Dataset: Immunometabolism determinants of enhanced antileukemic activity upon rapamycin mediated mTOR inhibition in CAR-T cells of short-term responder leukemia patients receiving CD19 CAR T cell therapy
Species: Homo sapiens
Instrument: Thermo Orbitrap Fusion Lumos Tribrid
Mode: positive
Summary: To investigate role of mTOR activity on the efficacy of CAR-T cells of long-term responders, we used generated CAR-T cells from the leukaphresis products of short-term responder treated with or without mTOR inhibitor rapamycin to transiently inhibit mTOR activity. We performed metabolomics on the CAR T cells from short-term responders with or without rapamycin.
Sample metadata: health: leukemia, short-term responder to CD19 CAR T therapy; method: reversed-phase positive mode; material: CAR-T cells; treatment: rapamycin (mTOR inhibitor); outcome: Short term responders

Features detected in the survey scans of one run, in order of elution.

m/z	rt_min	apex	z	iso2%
323.2582	13.96	5.4e5	-	-
151.1481	13.96	2.9e5	-	-
386.3265	13.96	2.7e5	-	-
307.1530	13.97	3.5e5	-	-
271.1903	13.97	3.0e5	-	-
430.3165	13.97	2.8e5	-	-
569.2938	13.97	2.7e5	-	-
327.2532	13.98	8.5e5	-	-
349.2356	13.98	8.5e5	-	-
111.5218	13.98	7.3e5	-	-
203.1432	13.98	2.8e5	-	-
437.2886	13.98	2.6e5	-	-
690.3615	13.99	8.0e5	1	-
309.2427	13.99	4.5e5	-	-
444.3323	13.99	4.0e5	-	-
467.2258	13.99	3.1e5	-	-
519.2772	13.99	2.7e5	-	-
458.4205	14.00	1.6e6	-	-
550.3223	14.00	4.0e5	-	-
299.1855	14.00	2.8e5	-	-
407.2420	14.01	5.1e5	-	-
559.3087	14.01	3.8e5	-	-
385.2737	14.01	3.7e5	-	-
407.2046	14.02	3.1e5	-	-
255.2319	14.03	9.9e5	-	-
459.4240	14.03	4.4e5	-	-
237.2214	14.03	3.9e5	-	-
415.2322	14.03	3.6e5	-	-
287.1484	14.03	3.5e5	-	-
285.2062	14.03	3.3e5	-	-
290.1965	14.03	3.2e5	-	-
335.1841	14.03	3.1e5	-	-
521.3098	14.03	3.1e5	-	-
393.2274	14.03	3.0e5	-	-
806.5686	14.03	2.8e5	-	-
258.1699	14.03	2.7e5	-	-
239.2007	14.04	4.6e5	-	-
421.2205	14.04	3.2e5	-	-
409.2948	14.04	3.2e5	-	-
117.9595	14.04	3.1e5	-	-
